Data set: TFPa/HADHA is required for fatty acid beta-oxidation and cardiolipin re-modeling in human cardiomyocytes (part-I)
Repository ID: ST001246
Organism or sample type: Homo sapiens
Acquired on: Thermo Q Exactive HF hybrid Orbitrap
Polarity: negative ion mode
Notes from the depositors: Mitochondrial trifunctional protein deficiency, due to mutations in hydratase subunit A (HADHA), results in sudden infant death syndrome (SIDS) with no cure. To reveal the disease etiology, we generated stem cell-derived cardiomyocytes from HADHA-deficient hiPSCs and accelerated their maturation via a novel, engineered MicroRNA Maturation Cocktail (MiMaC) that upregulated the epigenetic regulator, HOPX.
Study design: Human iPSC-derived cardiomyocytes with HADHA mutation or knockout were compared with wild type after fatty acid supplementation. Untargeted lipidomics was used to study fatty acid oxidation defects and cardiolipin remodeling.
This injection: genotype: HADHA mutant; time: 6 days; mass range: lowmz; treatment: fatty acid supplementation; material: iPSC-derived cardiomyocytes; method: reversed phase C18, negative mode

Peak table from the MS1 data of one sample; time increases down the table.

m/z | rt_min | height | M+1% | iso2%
203.868 | 0.04 | 1.3e5 | - | -
125.899 | 0.05 | 3.8e5 | - | -
164.835 | 0.05 | 3.6e5 | - | -
189.857 | 0.05 | 3.0e5 | - | -
186.883 | 0.05 | 1.6e5 | - | -
187.860 | 0.05 | 3.9e5 | - | -
122.035 | 0.05 | 1.7e5 | - | -
212.097 | 0.05 | 1.4e5 | - | -
218.959 | 0.06 | 3.4e5 | - | -
184.886 | 0.07 | 2.5e5 | - | -
195.810 | 0.07 | 1.6e5 | - | -
257.819 | 0.08 | 3.8e5 | - | -
255.822 | 0.08 | 3.8e5 | - | -
197.807 | 0.08 | 1.9e5 | - | -
174.969 | 0.08 | 1.3e5 | - | -
179.841 | 0.08 | 1.3e5 | - | -
117.927 | 0.08 | 4.1e5 | 6 | -
208.350 | 0.08 | 1.3e5 | - | -
115.919 | 0.09 | 3.2e5 | - | -
144.922 | 0.09 | 1.8e5 | - | -
171.910 | 0.09 | 1.8e5 | - | -
118.926 | 0.09 | 1.5e5 | - | -
177.844 | 0.09 | 1.4e5 | - | -
201.906 | 0.09 | 1.3e5 | - | -
100.932 | 0.10 | 6.5e5 | - | -
118.923 | 0.10 | 4.6e5 | - | -
144.915 | 0.10 | 2.4e5 | - | -
100.925 | 0.10 | 1.4e5 | - | -
159.938 | 0.10 | 1.4e5 | - | -
136.891 | 0.11 | 5.3e5 | - | -
141.000 | 0.11 | 3.8e5 | - | -
106.040 | 0.11 | 5.7e5 | 10 | -
135.894 | 0.11 | 1.9e5 | - | -
153.868 | 0.11 | 1.3e5 | - | -
194.905 | 0.12 | 2.0e5 | - | -
135.901 | 0.12 | 1.7e5 | - | -
141.920 | 0.12 | 1.3e5 | - | -
116.933 | 0.15 | 6.1e5 | - | -
212.015 | 0.16 | 4.8e5 | - | -
141.000 | 0.16 | 3.8e5 | - | -
134.893 | 0.17 | 7.3e5 | - | -
212.022 | 0.18 | 3.7e5 | - | -
212.097 | 0.22 | 1.2e5 | - | -
141.000 | 0.23 | 4.0e5 | - | -
148.051 | 0.24 | 1.5e5 | - | -
106.040 | 0.25 | 5.4e5 | - | -
116.971 | 0.25 | 3.0e5 | - | -
141.000 | 0.26 | 4.0e5 | - | -
211.227 | 0.26 | 1.2e5 | - | -
122.035 | 0.27 | 2.3e5 | - | -
212.129 | 0.28 | 5.4e5 | - | -
212.016 | 0.29 | 6.6e5 | - | -
181.009 | 0.31 | 1.2e5 | - | -
212.052 | 0.31 | 1.2e5 | - | -
119.946 | 0.32 | 5.2e5 | - | -
212.021 | 0.32 | 4.7e5 | - | -
177.844 | 0.35 | 4.1e5 | - | -
269.030 | 0.35 | 3.1e5 | - | -
144.869 | 0.36 | 1.0e6 | - | -
179.840 | 0.36 | 9.5e5 | - | -
146.866 | 0.36 | 8.6e5 | - | -
158.846 | 0.36 | 7.4e5 | - | -
259.013 | 0.36 | 7.3e5 | - | -
268.801 | 0.36 | 7.3e5 | - | -
154.868 | 0.36 | 6.4e5 | - | -
121.943 | 0.36 | 6.2e5 | - | -
196.811 | 0.36 | 5.2e5 | - | -
180.859 | 0.36 | 4.4e5 | - | -
176.836 | 0.36 | 4.1e5 | - | -
259.816 | 0.36 | 3.8e5 | - | -
210.842 | 0.36 | 3.6e5 | - | -
152.883 | 0.36 | 3.5e5 | - | -
150.886 | 0.36 | 3.3e5 | - | -
177.859 | 0.36 | 3.1e5 | - | -
178.858 | 0.36 | 3.1e5 | - | -
288.976 | 0.36 | 2.4e5 | - | -
194.905 | 0.36 | 2.4e5 | - | -
213.889 | 0.36 | 1.8e5 | - | -
494.106 | 0.36 | 1.7e5 | - | -
215.067 | 0.36 | 1.6e5 | - | -
154.880 | 0.36 | 1.5e5 | - | -
170.996 | 0.36 | 7.4e5 | - | -
171.946 | 0.36 | 5.7e5 | - | -
189.857 | 0.36 | 5.7e5 | - | -
152.871 | 0.36 | 5.5e5 | - | -
174.040 | 0.36 | 5.1e5 | - | -
132.899 | 0.36 | 5.1e5 | - | -
121.028 | 0.36 | 4.5e5 | - | -
137.891 | 0.36 | 3.9e5 | - | -
168.980 | 0.36 | 3.9e5 | - | -
115.002 | 0.36 | 3.6e5 | - | -
156.865 | 0.36 | 3.3e5 | - | -
157.862 | 0.36 | 2.9e5 | - | -
371.063 | 0.36 | 2.2e5 | - | -
161.913 | 0.36 | 1.9e5 | - | -
125.872 | 0.36 | 1.8e5 | - | -
156.963 | 0.36 | 1.5e5 | - | -
137.034 | 0.37 | 8.3e5 | - | -
100.945 | 0.37 | 7.8e5 | - | -
110.975 | 0.37 | 6.7e5 | - | -
133.991 | 0.37 | 3.2e5 | - | -
330.069 | 0.37 | 2.4e5 | - | -
211.097 | 0.37 | 2.0e5 | - | -
411.008 | 0.37 | 1.6e5 | - | -
297.080 | 0.38 | 8.4e5 | - | -
172.991 | 0.38 | 7.7e5 | - | -
390.159 | 0.38 | 6.1e5 | - | -
289.102 | 0.38 | 6.0e5 | - | -
365.118 | 0.38 | 6.0e5 | - | -
435.044 | 0.38 | 4.4e5 | - | -
276.077 | 0.38 | 4.1e5 | - | -
457.137 | 0.38 | 3.5e5 | - | -
433.017 | 0.38 | 2.6e5 | - | -
213.963 | 0.38 | 1.5e5 | - | -
199.007 | 0.38 | 1.3e5 | - | -
426.968 | 0.39 | 1.0e6 | - | -
119.034 | 0.39 | 8.2e5 | - | -
376.216 | 0.39 | 5.4e5 | - | -
186.113 | 0.39 | 3.7e5 | - | -
143.070 | 0.39 | 3.2e5 | - | -
219.045 | 0.39 | 3.0e5 | - | -
545.182 | 0.39 | 2.9e5 | - | -
241.029 | 0.39 | 2.7e5 | - | -
521.107 | 0.39 | 2.6e5 | - | -
129.055 | 0.39 | 2.4e5 | - | -
292.072 | 0.39 | 2.0e5 | - | -
368.075 | 0.39 | 1.8e5 | - | -
159.938 | 0.39 | 1.3e5 | - | -
401.130 | 0.39 | 7.0e5 | - | -
407.118 | 0.39 | 6.2e5 | - | -
160.934 | 0.39 | 5.2e5 | - | -
340.080 | 0.39 | 5.1e5 | - | -
217.048 | 0.39 | 4.9e5 | - | -
327.180 | 0.39 | 4.1e5 | - | -
316.116 | 0.39 | 3.8e5 | - | -
173.081 | 0.39 | 3.0e5 | - | -
247.059 | 0.39 | 2.9e5 | - | -
302.066 | 0.39 | 2.4e5 | - | -
159.102 | 0.39 | 2.3e5 | - | -
146.045 | 0.39 | 2.2e5 | - | -
115.039 | 0.39 | 2.2e5 | - | -
439.076 | 0.39 | 2.1e5 | - | -
242.079 | 0.39 | 2.1e5 | - | -
117.045 | 0.39 | 2.0e5 | - | -
627.149 | 0.39 | 1.9e5 | - | -
105.045 | 0.39 | 1.9e5 | - | -
137.023 | 0.39 | 1.6e5 | - | -
158.035 | 0.39 | 1.6e5 | - | -
118.040 | 0.40 | 8.6e5 | - | -
212.018 | 0.40 | 8.1e5 | - | -
106.040 | 0.40 | 7.1e5 | - | -
100.932 | 0.40 | 6.2e5 | - | -
131.034 | 0.40 | 5.9e5 | - | -
149.044 | 0.40 | 5.0e5 | - | -
227.201 | 0.40 | 4.9e5 | - | -
519.317 | 0.40 | 4.8e5 | - | -
156.056 | 0.40 | 2.8e5 | - | -
157.051 | 0.40 | 2.8e5 | - | -
148.051 | 0.40 | 2.0e5 | - | -
204.055 | 0.40 | 1.8e5 | - | -
151.060 | 0.41 | 9.3e5 | - | -
344.135 | 0.41 | 7.4e5 | - | -
205.052 | 0.41 | 7.1e5 | - | -
211.082 | 0.41 | 4.5e5 | - | -
358.151 | 0.41 | 3.3e5 | - | -
463.328 | 0.41 | 3.1e5 | - | -
111.019 | 0.41 | 2.5e5 | - | -
227.065 | 0.41 | 1.0e6 | - | -
232.975 | 0.41 | 9.7e5 | - | -
234.975 | 0.41 | 8.4e5 | - | -
299.006 | 0.41 | 8.1e5 | - | -
362.081 | 0.41 | 7.2e5 | - | -
165.077 | 0.41 | 7.0e5 | - | -
171.027 | 0.41 | 6.8e5 | - | -
230.046 | 0.41 | 6.3e5 | - | -
201.025 | 0.41 | 5.4e5 | - | -
134.046 | 0.41 | 5.4e5 | - | -
203.032 | 0.41 | 4.8e5 | - | -
138.055 | 0.41 | 4.4e5 | - | -
426.982 | 0.41 | 4.3e5 | - | -
194.988 | 0.41 | 3.9e5 | - | -
505.375 | 0.41 | 3.1e5 | - | -
508.986 | 0.41 | 2.5e5 | - | -
141.477 | 0.41 | 2.4e5 | - | -
348.065 | 0.41 | 2.2e5 | - | -
236.054 | 0.41 | 1.6e5 | - | -
166.050 | 0.42 | 9.5e5 | - | -
113.023 | 0.42 | 7.0e5 | - | -
306.981 | 0.42 | 5.9e5 | - | -
345.015 | 0.42 | 4.4e5 | - | -
344.979 | 0.42 | 3.9e5 | - | -
158.938 | 0.42 | 3.5e5 | - | -
200.053 | 0.42 | 3.4e5 | - | -
336.971 | 0.42 | 1.4e5 | - | -
114.935 | 0.43 | 9.6e5 | - | -
158.988 | 0.43 | 6.8e5 | - | -
263.097 | 0.43 | 4.7e5 | - | -
242.176 | 0.43 | 3.4e5 | - | -
248.997 | 0.43 | 2.5e5 | - | -
258.080 | 0.43 | 1.9e5 | - | -
